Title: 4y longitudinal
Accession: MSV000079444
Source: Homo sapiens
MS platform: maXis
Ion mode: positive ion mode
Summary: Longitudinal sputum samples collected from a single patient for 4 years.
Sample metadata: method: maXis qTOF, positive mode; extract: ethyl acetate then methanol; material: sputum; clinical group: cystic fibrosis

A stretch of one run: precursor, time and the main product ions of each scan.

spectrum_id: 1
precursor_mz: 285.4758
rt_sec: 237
peaks:
- [109.101, 46]
- [120.082, 57]
- [121.083, 45]
- [123.119, 50]
- [130.068, 56]
- [133.080, 54]
- [142.929, 47]
- [144.082, 58]
- [156.056, 47]
- [159.090, 100]
- [167.934, 48]
- [173.079, 49]
- [191.940, 56]
- [219.004, 45]
- [219.941, 45]
- [220.940, 40]
- [223.905, 47]
- [225.107, 42]
- [232.937, 53]
- [238.892, 43]
- [238.932, 56]
- [242.928, 56]
- [242.951, 41]
- [243.181, 45]
- [245.090, 51]
- [245.941, 51]
- [250.926, 52]
- [251.077, 53]
- [251.913, 47]
- [253.068, 43]
- [260.916, 49]
- [261.952, 84]
- [263.901, 41]
- [264.921, 67]
- [269.920, 52]
- [280.968, 40]

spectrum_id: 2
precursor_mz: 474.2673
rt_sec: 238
peaks:
- [105.050, 35]
- [136.075, 54]
- [147.112, 100]
- [150.058, 34]
- [159.094, 38]
- [169.130, 46]
- [185.168, 34]
- [201.122, 33]
- [203.084, 45]
- [212.146, 37]
- [218.100, 43]
- [228.145, 34]
- [245.186, 33]
- [253.175, 42]
- [260.145, 34]
- [270.191, 42]
- [278.154, 79]
- [289.180, 38]
- [292.204, 38]
- [329.822, 34]
- [330.169, 36]
- [350.835, 34]
- [357.054, 37]
- [359.253, 34]
- [359.876, 40]
- [365.858, 34]
- [369.109, 38]
- [373.919, 36]
- [387.475, 38]
- [396.232, 34]
- [397.200, 43]
- [398.867, 34]
- [412.730, 37]
- [427.163, 41]
- [427.468, 35]
- [439.288, 39]

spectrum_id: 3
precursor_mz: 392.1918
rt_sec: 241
peaks:
- [132.084, 34]
- [149.024, 67]
- [157.062, 31]
- [171.065, 42]
- [256.106, 81]
- [258.101, 30]
- [259.071, 29]
- [269.119, 31]
- [272.887, 33]
- [274.876, 32]
- [280.108, 37]
- [280.161, 29]
- [289.813, 42]
- [290.891, 35]
- [292.911, 31]
- [294.904, 55]
- [296.872, 29]
- [307.151, 29]
- [313.127, 32]
- [320.651, 31]
- [327.150, 35]
- [327.653, 35]
- [335.653, 50]
- [336.151, 30]
- [336.652, 33]
- [343.408, 30]
- [345.095, 30]
- [351.895, 31]
- [366.873, 31]
- [368.879, 30]
- [370.127, 34]
- [372.282, 42]
- [377.174, 35]
- [379.346, 29]
- [384.230, 34]
- [392.192, 100]

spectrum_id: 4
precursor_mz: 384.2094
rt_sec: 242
peaks:
- [120.084, 41]
- [129.104, 33]
- [159.090, 100]
- [170.058, 33]
- [172.070, 36]
- [173.135, 39]
- [196.081, 40]
- [241.922, 34]
- [262.945, 32]
- [263.872, 30]
- [267.916, 40]
- [272.121, 42]
- [276.899, 36]
- [287.119, 37]
- [290.895, 33]
- [291.129, 38]
- [294.911, 33]
- [297.891, 36]
- [300.125, 30]
- [309.874, 34]
- [310.894, 34]
- [318.851, 31]
- [323.233, 32]
- [328.879, 30]
- [330.404, 36]
- [331.693, 37]
- [337.185, 38]
- [338.905, 33]
- [341.155, 44]
- [345.846, 37]
- [346.042, 38]
- [349.148, 34]
- [352.200, 36]
- [354.883, 36]
- [355.160, 63]
- [369.866, 34]

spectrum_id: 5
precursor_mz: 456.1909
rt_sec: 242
peaks:
- [130.052, 42]
- [132.100, 30]
- [200.146, 27]
- [231.064, 27]
- [265.151, 27]
- [301.160, 27]
- [307.891, 27]
- [320.150, 51]
- [320.660, 39]
- [324.351, 26]
- [327.109, 27]
- [328.140, 32]
- [338.674, 29]
- [348.148, 27]
- [350.104, 27]
- [362.671, 32]
- [368.127, 26]
- [368.654, 52]
- [377.671, 51]
- [378.177, 26]
- [382.663, 26]
- [383.659, 38]
- [385.651, 59]
- [394.879, 28]
- [405.132, 30]
- [406.654, 100]
- [407.159, 43]
- [407.459, 35]
- [407.657, 27]
- [408.673, 27]
- [427.854, 26]
- [447.699, 28]
- [453.682, 29]
- [453.712, 30]
- [454.197, 49]
- [456.188, 39]

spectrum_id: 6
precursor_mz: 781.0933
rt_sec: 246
peaks:
- [112.053, 61]
- [136.077, 71]
- [155.083, 48]
- [188.077, 49]
- [200.139, 94]
- [228.135, 63]
- [297.147, 45]
- [318.179, 74]
- [323.670, 46]
- [337.086, 49]
- [342.214, 55]
- [373.196, 45]
- [375.715, 50]
- [386.163, 47]
- [401.232, 57]
- [406.202, 58]
- [458.246, 57]
- [462.191, 46]
- [482.187, 47]
- [517.243, 56]
- [517.760, 61]
- [519.253, 100]
- [522.671, 50]
- [533.450, 53]
- [534.168, 54]
- [573.809, 45]
- [583.287, 52]
- [592.819, 48]
- [595.773, 49]
- [633.307, 61]
- [650.287, 66]
- [678.373, 56]
- [696.416, 53]
- [732.695, 56]
- [733.008, 52]
- [778.490, 54]

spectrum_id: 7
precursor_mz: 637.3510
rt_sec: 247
peaks:
- [115.052, 53]
- [116.077, 58]
- [118.086, 56]
- [127.050, 48]
- [130.067, 56]
- [143.119, 100]
- [159.094, 53]
- [162.088, 49]
- [166.091, 49]
- [168.060, 52]
- [189.091, 52]
- [200.109, 51]
- [201.121, 50]
- [203.107, 48]
- [229.117, 61]
- [229.207, 56]
- [233.162, 49]
- [246.185, 56]
- [275.074, 64]
- [292.169, 55]
- [338.205, 48]
- [355.187, 53]
- [428.839, 62]
- [454.271, 48]
- [457.667, 66]
- [468.773, 68]
- [475.828, 62]
- [476.851, 50]
- [482.882, 49]
- [490.328, 55]
- [498.812, 51]
- [508.240, 51]
- [516.832, 48]
- [547.255, 62]
- [552.089, 62]
- [564.276, 54]

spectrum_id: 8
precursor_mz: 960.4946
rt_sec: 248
peaks:
- [106.052, 81]
- [192.116, 68]
- [203.105, 76]
- [269.162, 69]
- [318.158, 61]
- [331.186, 71]
- [337.276, 100]
- [374.242, 70]
- [430.246, 69]
- [458.243, 95]
- [459.256, 68]
- [460.242, 71]
- [573.299, 76]
- [583.806, 76]
- [653.288, 81]
- [662.870, 61]
- [713.845, 70]
- [733.369, 86]
- [741.890, 95]
- [783.178, 70]
- [784.454, 66]
- [794.811, 90]
- [798.659, 71]
- [803.763, 66]
- [809.885, 83]
- [826.760, 63]
- [842.849, 68]
- [848.323, 71]
- [856.679, 63]
- [868.006, 76]
- [870.670, 68]
- [902.448, 60]
- [915.619, 65]
- [924.094, 75]
- [942.504, 69]
- [949.261, 65]

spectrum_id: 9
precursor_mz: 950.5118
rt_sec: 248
peaks:
- [106.052, 34]
- [116.072, 60]
- [145.045, 31]
- [226.111, 36]
- [257.124, 29]
- [279.132, 36]
- [318.156, 29]
- [319.146, 38]
- [327.156, 35]
- [342.181, 29]
- [438.754, 39]
- [486.677, 45]
- [495.785, 37]
- [543.806, 39]
- [572.817, 37]
- [574.329, 35]
- [614.334, 41]
- [618.353, 42]
- [674.387, 35]
- [712.367, 29]
- [729.398, 100]
- [730.411, 59]
- [731.877, 42]
- [744.215, 29]
- [757.664, 31]
- [762.739, 33]
- [775.633, 30]
- [783.390, 39]
- [791.756, 34]
- [820.688, 29]
- [846.163, 37]
- [875.963, 30]
- [877.460, 50]
- [900.070, 29]
- [901.677, 50]
- [940.519, 31]

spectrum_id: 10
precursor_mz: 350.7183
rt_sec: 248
peaks:
- [121.028, 26]
- [159.109, 26]
- [169.099, 25]
- [201.122, 100]
- [209.176, 35]
- [214.139, 25]
- [226.872, 37]
- [229.120, 90]
- [230.123, 27]
- [242.153, 34]
- [242.179, 28]
- [245.885, 28]
- [251.907, 26]
- [253.914, 39]
- [254.012, 26]
- [255.887, 25]
- [261.907, 29]
- [280.178, 28]
- [281.021, 25]
- [283.911, 27]
- [284.246, 35]
- [286.927, 27]
- [290.902, 25]
- [290.953, 27]
- [296.934, 28]
- [300.903, 37]
- [302.887, 41]
- [308.167, 27]
- [309.885, 32]
- [310.919, 28]
- [320.880, 28]
- [321.397, 35]
- [324.196, 44]
- [330.878, 31]
- [330.954, 26]
- [332.088, 33]

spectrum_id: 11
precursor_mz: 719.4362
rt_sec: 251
peaks:
- [118.093, 70]
- [121.083, 57]
- [129.104, 66]
- [133.099, 58]
- [143.114, 65]
- [147.111, 56]
- [173.129, 55]
- [201.134, 73]
- [318.172, 51]
- [354.201, 51]
- [359.171, 56]
- [399.221, 56]
- [408.234, 56]
- [458.248, 81]
- [473.257, 85]
- [500.222, 65]
- [503.361, 55]
- [547.516, 55]
- [550.080, 67]
- [551.341, 70]
- [554.322, 56]
- [571.333, 100]
- [573.337, 62]
- [576.740, 65]
- [587.201, 67]
- [590.166, 53]
- [590.950, 61]
- [591.264, 65]
- [596.274, 59]
- [597.407, 65]
- [617.245, 54]
- [640.753, 59]
- [648.677, 69]
- [702.290, 53]
- [713.021, 79]
- [717.391, 54]

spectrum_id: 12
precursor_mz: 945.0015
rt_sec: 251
peaks:
- [97.051, 34]
- [116.071, 34]
- [186.084, 44]
- [205.097, 38]
- [218.124, 20]
- [219.136, 30]
- [227.157, 31]
- [263.139, 36]
- [274.093, 28]
- [293.119, 49]
- [314.085, 34]
- [350.197, 47]
- [366.135, 58]
- [401.224, 44]
- [478.271, 35]
- [517.280, 28]
- [528.200, 34]
- [534.250, 22]
- [600.348, 41]
- [604.319, 29]
- [654.585, 31]
- [699.250, 31]
- [769.443, 43]
- [797.715, 31]
- [821.133, 42]
- [830.650, 39]
- [858.060, 32]
- [888.690, 23]
- [904.746, 39]
- [925.159, 24]
- [926.976, 20]
- [931.459, 25]
- [935.515, 34]
- [938.408, 28]
- [941.563, 26]
- [945.000, 100]

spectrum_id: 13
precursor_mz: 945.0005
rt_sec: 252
peaks:
- [127.048, 57]
- [204.081, 76]
- [213.161, 63]
- [217.137, 100]
- [218.139, 65]
- [261.157, 65]
- [274.098, 60]
- [280.151, 52]
- [292.108, 59]
- [309.170, 63]
- [332.175, 47]
- [366.137, 55]
- [417.218, 49]
- [487.779, 48]
- [570.301, 67]
- [594.802, 86]
- [614.845, 48]
- [665.307, 51]
- [717.668, 64]
- [743.829, 45]
- [744.709, 66]
- [747.704, 53]
- [753.053, 67]
- [762.712, 65]
- [767.380, 45]
- [794.823, 52]
- [807.791, 61]
- [814.752, 60]
- [818.181, 77]
- [819.975, 98]
- [830.633, 60]
- [831.884, 48]
- [833.762, 82]
- [880.386, 76]
- [895.181, 67]
- [942.589, 83]

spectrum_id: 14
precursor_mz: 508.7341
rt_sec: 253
peaks:
- [199.114, 32]
- [201.115, 26]
- [229.153, 28]
- [312.180, 27]
- [339.678, 26]
- [350.380, 30]
- [353.879, 26]
- [365.383, 26]
- [368.662, 27]
- [369.684, 28]
- [372.885, 27]
- [378.160, 39]
- [387.949, 30]
- [390.131, 26]
- [396.165, 30]
- [397.660, 27]
- [407.153, 26]
- [408.689, 29]
- [411.429, 27]
- [412.176, 32]
- [419.881, 29]
- [426.855, 26]
- [427.699, 29]
- [428.208, 28]
- [452.157, 26]
- [455.014, 26]
- [455.489, 26]
- [456.196, 32]
- [456.705, 30]
- [461.720, 29]
- [479.821, 31]
- [490.835, 28]
- [505.725, 56]
- [506.221, 100]
- [506.731, 29]
- [507.224, 27]

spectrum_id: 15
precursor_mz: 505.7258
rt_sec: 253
peaks:
- [120.081, 33]
- [127.075, 21]
- [147.043, 19]
- [203.067, 24]
- [213.097, 19]
- [301.115, 22]
- [312.187, 24]
- [315.943, 21]
- [320.156, 26]
- [344.855, 20]
- [349.844, 23]
- [360.696, 21]
- [367.692, 20]
- [369.696, 47]
- [375.263, 18]
- [389.876, 23]
- [395.136, 19]
- [399.360, 20]
- [401.973, 23]
- [408.367, 19]
- [409.691, 19]
- [410.852, 23]
- [412.383, 19]
- [418.667, 19]
- [421.183, 20]
- [424.834, 23]
- [427.214, 36]
- [429.218, 19]
- [433.666, 19]
- [433.700, 21]
- [447.207, 24]
- [456.188, 32]
- [456.703, 24]
- [477.818, 21]
- [486.212, 19]
- [505.724, 100]

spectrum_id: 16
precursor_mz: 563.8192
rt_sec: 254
peaks:
- [120.080, 45]
- [143.080, 46]
- [159.089, 50]
- [173.124, 46]
- [177.119, 49]
- [187.091, 58]
- [226.950, 62]
- [227.170, 67]
- [229.153, 100]
- [249.126, 58]
- [254.158, 50]
- [312.149, 46]
- [334.184, 45]
- [349.706, 53]
- [370.892, 49]
- [389.852, 60]
- [396.870, 50]
- [410.243, 46]
- [419.710, 51]
- [423.191, 46]
- [427.838, 54]
- [429.833, 48]
- [442.376, 72]
- [445.781, 54]
- [458.902, 59]
- [461.263, 46]
- [462.863, 48]
- [470.235, 49]
- [481.222, 75]
- [487.771, 68]
- [490.024, 60]
- [498.608, 54]
- [504.223, 54]
- [507.504, 48]
- [553.759, 47]
- [561.797, 51]

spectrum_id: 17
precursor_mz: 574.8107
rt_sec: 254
peaks:
- [102.057, 37]
- [120.084, 48]
- [147.113, 42]
- [158.061, 44]
- [159.093, 58]
- [166.093, 36]
- [183.126, 42]
- [196.106, 42]
- [217.087, 37]
- [228.097, 41]
- [229.165, 41]
- [243.097, 47]
- [249.118, 38]
- [293.125, 39]
- [300.184, 37]
- [333.224, 37]
- [370.690, 45]
- [384.831, 38]
- [399.666, 37]
- [428.674, 47]
- [433.521, 42]
- [437.900, 37]
- [458.830, 62]
- [459.060, 36]
- [462.803, 37]
- [472.841, 39]
- [482.078, 39]
- [506.182, 40]
- [506.397, 43]
- [525.272, 70]
- [529.821, 39]
- [537.275, 39]
- [558.471, 43]
- [566.775, 45]
- [567.296, 37]
- [574.805, 100]

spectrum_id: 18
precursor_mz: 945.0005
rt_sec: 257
peaks:
- [182.077, 40]
- [215.133, 50]
- [274.090, 32]
- [287.139, 32]
- [297.153, 40]
- [316.095, 35]
- [366.146, 40]
- [408.206, 28]
- [431.228, 31]
- [474.257, 28]
- [491.214, 36]
- [542.790, 42]
- [568.359, 32]
- [597.776, 29]
- [653.328, 47]
- [676.684, 32]
- [720.603, 34]
- [729.413, 22]
- [790.702, 52]
- [792.765, 30]
- [798.434, 35]
- [803.177, 30]
- [808.176, 51]
- [815.156, 42]
- [828.856, 36]
- [834.107, 50]
- [834.860, 23]
- [841.503, 52]
- [846.672, 51]
- [870.341, 42]
- [877.448, 38]
- [880.918, 75]
- [894.609, 29]
- [908.755, 42]
- [940.653, 65]
- [944.997, 100]

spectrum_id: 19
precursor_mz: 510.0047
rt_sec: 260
peaks:
- [129.103, 48]
- [144.080, 62]
- [166.082, 47]
- [173.129, 100]
- [202.130, 59]
- [243.109, 47]
- [279.049, 45]
- [312.891, 45]
- [330.910, 52]
- [333.079, 47]
- [370.887, 66]
- [371.710, 54]
- [371.901, 56]
- [374.863, 61]
- [376.888, 47]
- [383.201, 69]
- [385.042, 59]
- [388.887, 81]
- [390.894, 77]
- [421.269, 45]
- [422.785, 50]
- [427.332, 59]
- [428.847, 63]
- [432.838, 64]
- [432.879, 48]
- [451.489, 52]
- [456.688, 70]
- [457.807, 47]
- [464.037, 47]
- [466.531, 57]
- [483.840, 45]
- [485.742, 65]
- [486.247, 72]
- [491.818, 57]
- [502.825, 67]
- [507.228, 61]

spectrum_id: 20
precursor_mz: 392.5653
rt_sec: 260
peaks:
- [121.081, 48]
- [141.098, 80]
- [157.099, 55]
- [201.127, 73]
- [201.146, 51]
- [217.073, 48]
- [243.106, 57]
- [249.116, 56]
- [268.845, 61]
- [276.893, 75]
- [279.888, 58]
- [291.968, 64]
- [295.164, 59]
- [295.903, 54]
- [300.901, 48]
- [306.154, 62]
- [307.196, 48]
- [310.947, 48]
- [312.916, 51]
- [315.858, 48]
- [329.193, 50]
- [332.891, 49]
- [334.923, 47]
- [351.208, 47]
- [351.398, 60]
- [352.197, 50]
- [356.878, 100]
- [357.219, 52]
- [358.205, 48]
- [365.173, 48]
- [366.738, 58]
- [369.188, 54]
- [370.893, 48]
- [377.225, 56]
- [377.901, 50]
- [385.190, 53]

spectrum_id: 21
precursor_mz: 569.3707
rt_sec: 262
peaks:
- [120.081, 33]
- [157.104, 32]
- [166.090, 69]
- [175.099, 42]
- [189.053, 33]
- [201.124, 37]
- [215.137, 58]
- [229.157, 100]
- [230.152, 32]
- [242.157, 32]
- [243.134, 31]
- [295.181, 44]
- [318.190, 37]
- [338.172, 38]
- [340.912, 36]
- [342.210, 63]
- [375.256, 34]
- [389.770, 51]
- [417.846, 39]
- [423.723, 42]
- [435.778, 66]
- [436.156, 34]
- [441.819, 34]
- [446.794, 42]
- [447.312, 51]
- [455.286, 40]
- [456.263, 35]
- [457.846, 37]
- [469.222, 32]
- [492.282, 40]
- [492.728, 33]
- [497.537, 45]
- [498.487, 38]
- [546.012, 36]
- [558.330, 32]
- [567.837, 36]

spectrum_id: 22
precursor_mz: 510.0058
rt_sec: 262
peaks:
- [120.080, 52]
- [145.085, 41]
- [155.083, 49]
- [158.096, 55]
- [159.074, 53]
- [201.138, 59]
- [248.121, 48]
- [301.108, 40]
- [317.161, 42]
- [336.882, 40]
- [341.114, 45]
- [367.211, 54]
- [370.887, 72]
- [374.319, 60]
- [376.205, 52]
- [381.135, 50]
- [388.890, 100]
- [394.875, 49]
- [403.871, 60]
- [407.202, 44]
- [407.700, 44]
- [412.884, 43]
- [415.866, 38]
- [423.903, 63]
- [428.839, 38]
- [439.705, 52]
- [440.369, 42]
- [441.957, 49]
- [442.484, 44]
- [448.875, 36]
- [457.169, 44]
- [461.250, 39]
- [466.686, 63]
- [479.242, 57]
- [481.213, 40]
- [491.408, 48]

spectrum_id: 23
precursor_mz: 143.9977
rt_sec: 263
peaks:
- [97.957, 50]
- [106.968, 53]
- [115.969, 64]
- [116.926, 44]
- [116.962, 35]
- [122.022, 40]
- [124.978, 80]
- [133.984, 70]
- [134.937, 42]
- [138.949, 100]

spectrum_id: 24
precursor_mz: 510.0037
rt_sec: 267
peaks:
- [136.076, 46]
- [177.109, 45]
- [188.025, 48]
- [198.954, 43]
- [227.184, 40]
- [228.079, 46]
- [237.773, 45]
- [245.084, 39]
- [262.129, 39]
- [270.148, 54]
- [270.934, 53]
- [279.003, 50]
- [290.895, 40]
- [292.894, 45]
- [293.965, 47]
- [312.933, 48]
- [315.176, 45]
- [370.882, 75]
- [372.869, 40]
- [372.894, 55]
- [373.396, 45]
- [388.889, 60]
- [397.374, 50]
- [399.205, 58]
- [402.173, 52]
- [404.856, 48]
- [406.924, 49]
- [411.857, 44]
- [419.958, 40]
- [422.847, 49]
- [429.849, 77]
- [432.026, 40]
- [432.850, 40]
- [443.167, 100]
- [448.866, 58]
- [450.250, 49]

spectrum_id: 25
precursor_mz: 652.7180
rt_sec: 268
peaks:
- [104.047, 18]
- [132.103, 23]
- [143.093, 20]
- [145.102, 24]
- [185.168, 32]
- [200.134, 20]
- [229.157, 100]
- [230.154, 24]
- [231.164, 20]
- [232.179, 23]
- [233.165, 22]
- [245.077, 19]
- [290.172, 22]
- [334.715, 18]
- [346.146, 20]
- [354.149, 23]
- [384.300, 18]
- [385.233, 22]
- [412.290, 23]
- [444.286, 21]
- [454.305, 18]
- [456.259, 19]
- [458.246, 18]
- [461.348, 22]
- [468.847, 18]
- [472.763, 22]
- [497.080, 25]
- [500.325, 24]
- [521.889, 26]
- [542.275, 19]
- [544.131, 29]
- [555.320, 20]
- [557.752, 19]
- [558.283, 17]
- [573.814, 19]
- [650.808, 23]

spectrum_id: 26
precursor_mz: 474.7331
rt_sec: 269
peaks:
- [120.084, 15]
- [226.105, 19]
- [265.157, 20]
- [297.129, 14]
- [298.895, 15]
- [299.918, 16]
- [310.168, 16]
- [311.179, 14]
- [315.678, 14]
- [338.674, 14]
- [345.685, 25]
- [346.190, 14]
- [346.656, 26]
- [347.165, 16]
- [348.167, 16]
- [360.669, 15]
- [362.683, 15]
- [369.664, 25]
- [379.865, 19]
- [380.774, 15]
- [400.124, 22]
- [401.686, 14]
- [408.870, 17]
- [410.199, 14]
- [417.824, 16]
- [418.184, 68]
- [418.694, 54]
- [419.196, 14]
- [423.989, 14]
- [431.183, 14]
- [432.738, 18]
- [434.869, 16]
- [451.844, 14]
- [454.191, 14]
- [454.721, 14]
- [474.732, 100]

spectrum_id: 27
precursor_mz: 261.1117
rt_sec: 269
peaks:
- [120.980, 25]
- [125.951, 19]
- [133.980, 46]
- [134.977, 18]
- [141.067, 21]
- [142.988, 25]
- [157.939, 22]
- [159.999, 25]
- [162.017, 29]
- [163.965, 22]
- [164.920, 22]
- [173.910, 19]
- [174.972, 20]
- [175.903, 21]
- [176.979, 22]
- [189.044, 19]
- [191.940, 28]
- [196.968, 19]
- [198.938, 21]
- [200.926, 63]
- [201.926, 37]
- [202.919, 50]
- [208.937, 24]
- [215.159, 19]
- [216.948, 21]
- [217.950, 19]
- [218.938, 43]
- [219.938, 21]
- [220.947, 29]
- [221.935, 21]
- [234.931, 23]
- [234.945, 19]
- [235.966, 23]
- [236.948, 100]
- [237.947, 33]
- [238.963, 19]

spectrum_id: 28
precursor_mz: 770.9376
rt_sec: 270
peaks:
- [120.079, 49]
- [132.104, 49]
- [142.055, 52]
- [157.099, 59]
- [188.112, 61]
- [229.117, 44]
- [245.183, 39]
- [252.150, 39]
- [254.117, 43]
- [267.138, 46]
- [268.147, 43]
- [359.182, 52]
- [391.721, 40]
- [464.740, 40]
- [472.270, 42]
- [473.772, 50]
- [473.841, 45]
- [476.266, 48]
- [477.262, 64]
- [525.300, 43]
- [540.816, 42]
- [575.794, 62]
- [609.325, 100]
- [609.824, 75]
- [623.074, 44]
- [623.889, 47]
- [637.895, 56]
- [674.760, 53]
- [675.644, 41]
- [684.363, 47]
- [686.734, 43]
- [695.397, 48]
- [700.413, 56]
- [747.454, 41]
- [748.450, 44]
- [764.411, 42]

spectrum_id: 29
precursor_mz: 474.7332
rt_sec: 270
peaks:
- [188.055, 8]
- [263.148, 8]
- [310.168, 9]
- [315.137, 8]
- [316.191, 13]
- [316.680, 8]
- [339.216, 8]
- [341.831, 8]
- [345.678, 10]
- [346.659, 40]
- [347.160, 21]
- [347.673, 11]
- [347.859, 9]
- [348.668, 9]
- [349.900, 9]
- [359.867, 10]
- [361.161, 14]
- [369.661, 13]
- [370.160, 9]
- [371.836, 11]
- [382.371, 8]
- [388.823, 8]
- [400.172, 11]
- [401.846, 11]
- [402.193, 8]
- [409.188, 8]
- [410.691, 11]
- [418.189, 38]
- [418.689, 12]
- [419.198, 17]
- [426.842, 11]
- [432.113, 8]
- [432.860, 11]
- [465.722, 15]
- [468.225, 9]
- [474.731, 100]

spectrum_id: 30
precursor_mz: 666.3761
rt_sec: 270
peaks:
- [104.055, 51]
- [132.104, 31]
- [143.119, 31]
- [173.127, 59]
- [201.129, 29]
- [218.100, 39]
- [223.143, 37]
- [229.072, 41]
- [246.094, 77]
- [247.090, 30]
- [288.159, 37]
- [299.188, 44]
- [342.205, 29]
- [359.183, 44]
- [362.137, 33]
- [444.286, 41]
- [471.777, 30]
- [472.272, 50]
- [474.262, 30]
- [510.827, 50]
- [515.322, 30]
- [539.729, 42]
- [543.829, 29]
- [554.270, 39]
- [565.307, 34]
- [568.743, 30]
- [571.326, 100]
- [585.341, 32]
- [587.317, 41]
- [593.848, 40]
- [594.303, 34]
- [600.251, 41]
- [604.760, 31]
- [638.654, 37]
- [641.781, 34]
- [662.896, 36]
